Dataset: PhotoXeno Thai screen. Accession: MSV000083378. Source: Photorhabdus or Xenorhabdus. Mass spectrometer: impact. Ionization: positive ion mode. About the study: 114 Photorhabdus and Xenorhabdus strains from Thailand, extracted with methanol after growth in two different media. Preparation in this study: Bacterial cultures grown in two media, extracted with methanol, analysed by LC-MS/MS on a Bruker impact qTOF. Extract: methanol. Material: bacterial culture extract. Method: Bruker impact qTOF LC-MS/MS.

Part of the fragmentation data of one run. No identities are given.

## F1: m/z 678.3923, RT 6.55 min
mz,intensity
353.198,999
212.119,731
678.395,624
211.145,583
325.203,507
326.207,484
183.149,360
116.069,308
185.107,306
360.194,222
354.199,208
215.138,184
240.114,175
409.243,171
229.156,160
563.333,141
223.086,124
439.291,116

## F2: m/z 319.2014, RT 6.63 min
mz,intensity
134.027,999
184.170,700
120.079,240
123.116,240
162.972,203
242.175,181
185.172,136
153.065,120
115.034,108
146.060,108
195.001,106
247.110,104
130.065,100
319.205,100
110.071,92
277.136,92
166.160,87
218.161,87

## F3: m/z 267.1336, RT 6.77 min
mz,intensity
156.067,999
225.089,787
189.049,653
224.082,597
179.085,262
207.080,248
147.043,229
152.068,215
115.054,179
253.117,173
241.063,156
105.069,145
152.088,131
152.950,131
192.094,128
193.097,123
153.073,120
178.078,120

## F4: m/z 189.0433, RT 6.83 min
mz,intensity
156.067,999
157.072,222
129.056,220
104.048,191
155.062,137
148.022,125
118.065,124
130.063,102
100.930,71
102.045,69
135.042,69
163.086,62
116.049,60
128.938,60
97.967,59
117.059,42
131.959,41
118.999,39

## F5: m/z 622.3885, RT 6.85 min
mz,intensity
622.393,999
213.123,415
233.164,334
120.081,318
388.256,301
492.317,207
229.154,156
326.207,137
261.161,134
492.815,92
548.860,90
214.126,84
285.156,84
487.323,75
600.406,69
360.188,68
147.112,67
275.171,64

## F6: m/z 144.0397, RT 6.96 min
mz,intensity
116.049,999
144.044,932
117.050,212
103.055,149
97.968,98
119.002,86
128.968,82
116.909,79
115.052,73
141.055,73
101.987,70
132.924,67
121.011,63
97.081,60
132.073,54
103.975,51
118.056,51
130.937,48

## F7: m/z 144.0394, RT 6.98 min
mz,intensity
116.048,999
117.053,130
119.010,88
105.044,48
140.046,46
96.041,40
114.045,40
141.069,40
130.035,38
134.925,38
98.095,36
118.064,36
102.045,32
122.096,32
128.064,32
100.943,24
108.990,24
103.052,22

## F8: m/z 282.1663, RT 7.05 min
mz,intensity
220.089,999
192.093,954
191.085,591
203.085,380
202.078,220
221.092,216
193.096,154
205.099,124
204.093,120
219.081,93
190.076,91
105.033,78
235.111,70
120.081,69
149.132,65
99.006,61
189.069,54
165.069,53

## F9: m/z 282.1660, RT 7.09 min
mz,intensity
192.093,999
220.088,884
191.086,534
203.085,299
202.078,195
221.092,190
193.097,186
204.092,181
205.099,135
190.077,118
115.052,97
235.111,95
219.081,77
105.032,70
142.041,57
165.070,43
222.096,39
178.077,33

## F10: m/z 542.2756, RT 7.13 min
mz,intensity
116.070,999
229.155,160
136.075,140
528.280,140
528.784,91
437.208,86
183.148,83
430.230,80
284.161,78
485.737,70
542.274,62
437.714,61
117.071,54
475.221,51
429.733,50
337.222,45
211.144,45
326.209,43

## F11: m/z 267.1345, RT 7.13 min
mz,intensity
225.091,999
207.079,564
224.081,461
147.044,400
192.095,310
178.077,293
136.973,284
134.956,271
115.054,267
164.109,254
116.058,237
226.095,233
267.132,211
152.064,207
103.054,185
105.068,177
119.049,164
165.068,164

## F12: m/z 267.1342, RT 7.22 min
mz,intensity
256.037,999
225.089,871
224.083,867
147.043,528
228.043,487
207.082,475
97.967,421
223.078,388
267.138,355
95.084,277
115.053,277
186.032,277
192.094,248
179.083,239
197.096,235
157.096,215
181.065,215
105.070,206

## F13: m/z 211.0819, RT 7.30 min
mz,intensity
169.076,999
193.076,611
167.061,262
115.053,243
140.049,189
168.068,157
170.079,120
194.080,118
142.065,104
192.068,89
98.059,77
154.073,67
166.065,58
185.072,36
114.090,28
138.127,25
141.053,24
116.057,23

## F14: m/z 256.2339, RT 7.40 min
mz,intensity
101.948,999
117.070,643
134.958,336
239.212,321
179.964,297
186.219,232
130.061,198
101.991,193
213.998,193
199.236,178
215.035,178
142.085,173
115.052,163
116.963,163
129.070,163
131.047,163
195.098,163
122.023,158

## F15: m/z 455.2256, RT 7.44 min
mz,intensity
126.102,999
352.190,129
411.239,125
127.105,59
394.214,38
383.247,26
296.125,26
353.197,25
310.144,25
455.227,24
124.085,24
144.111,22
254.081,20

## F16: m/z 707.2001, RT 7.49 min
mz,intensity
324.159,999
356.132,271
325.164,263
220.096,74
340.062,66
211.021,59
357.135,58
233.104,56
265.031,52
130.049,47
308.091,40
306.151,37
326.165,32
360.191,31
234.111,26
281.107,23

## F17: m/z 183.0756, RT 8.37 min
mz,intensity
115.053,999
128.061,784
129.069,646
155.086,586
165.070,576
153.069,495
152.062,403
155.059,266
141.070,191
154.076,182
127.053,173
116.057,153
97.967,148
156.089,126
100.932,93
126.967,84
139.054,69
143.083,68

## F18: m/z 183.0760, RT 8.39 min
mz,intensity
165.069,999
115.053,973
128.062,932
155.085,790
129.068,745
153.070,677
152.062,364
154.076,360
155.059,345
127.053,299
141.070,217
139.056,186
97.968,183
181.066,179
126.966,142
101.002,108
166.075,98
130.071,94

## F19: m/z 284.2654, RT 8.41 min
mz,intensity
220.088,999
192.093,793
191.086,473
203.084,253
202.078,243
193.097,228
221.091,228
204.092,200
205.101,94
235.110,85
105.033,77
115.053,63
165.070,63
219.081,62
128.063,60
190.079,57
142.042,49
214.219,43

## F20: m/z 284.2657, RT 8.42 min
mz,intensity
220.089,999
192.093,907
191.085,516
203.084,277
221.092,225
202.077,224
193.098,150
205.101,146
204.094,127
235.111,113
214.216,109
219.082,92
105.033,79
155.060,72
190.080,68
270.051,54
194.098,53
95.085,53

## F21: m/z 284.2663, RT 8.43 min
mz,intensity
192.093,999
220.088,846
191.086,588
203.085,333
205.099,221
202.077,201
221.092,180
270.053,176
214.216,172
193.096,161
204.092,131
190.079,79
219.080,76
215.220,73
142.042,67
115.053,66
267.243,65
226.254,61

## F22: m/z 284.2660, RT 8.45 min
mz,intensity
192.093,999
220.088,996
191.086,541
270.052,403
203.085,396
202.077,276
221.093,240
193.098,218
205.100,170
204.091,123
241.049,108
240.041,99
214.216,95
212.046,87
219.078,86
284.269,81
184.051,69
206.104,69

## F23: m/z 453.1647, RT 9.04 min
mz,intensity
453.166,999
140.990,263
283.225,226
169.099,176
119.084,163
189.179,155
316.224,150
236.125,146
338.045,146
246.918,138
122.024,134
364.101,130
220.089,121
353.171,121
436.362,121
102.053,113
136.061,113
157.062,113

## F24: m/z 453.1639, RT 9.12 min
mz,intensity
101.002,999
163.981,698
315.169,650
117.057,634
136.082,619
231.030,603
297.245,555
280.133,539
203.041,523
137.061,508
183.047,508
278.142,508
116.070,492
152.945,492
298.073,492
411.676,492
163.149,476
166.980,476

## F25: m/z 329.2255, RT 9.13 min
mz,intensity
167.060,999
185.072,443
280.146,287
329.229,236
135.079,208
168.064,177
195.056,166
134.955,140
213.066,138
154.949,133
152.950,124
116.966,121
131.001,107
252.934,91
105.068,82
175.051,82
113.034,79
150.954,75

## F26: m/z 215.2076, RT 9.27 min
mz,intensity
191.086,999
98.059,448
215.211,439
158.190,230
189.072,226
154.073,194
121.943,185
139.000,176
192.099,176
105.066,163
155.058,158
190.077,158
165.075,154
157.138,140
129.069,127
212.175,127
106.064,122
134.953,122

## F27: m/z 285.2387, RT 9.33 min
mz,intensity
192.092,999
220.089,731
221.092,662
191.086,572
193.096,530
204.091,327
178.078,206
219.082,178
205.097,162
202.078,144
152.947,131
154.946,129
231.081,121
134.979,111
236.116,111
128.061,106
133.050,106
211.143,100

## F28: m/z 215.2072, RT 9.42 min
mz,intensity
172.206,999
173.210,132
98.059,78
145.132,60
191.087,55
170.193,50
134.955,50
103.085,44

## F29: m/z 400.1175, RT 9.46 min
mz,intensity
400.121,999
147.025,260
356.132,78
340.099,53
228.048,41
95.047,31
121.010,26
148.029,25
355.116,24
341.109,24
123.026,23
308.130,22
151.008,22
240.084,22
131.055,21
268.098,21
250.089,20
322.150,20

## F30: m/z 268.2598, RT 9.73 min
mz,intensity
268.263,999
97.967,52
191.087,46
123.091,40
95.047,38
142.979,36
163.959,35
130.065,34
136.929,32
224.141,32
152.069,31
139.998,30
212.871,30
140.999,29
160.918,29
196.976,29
112.989,28
147.010,28
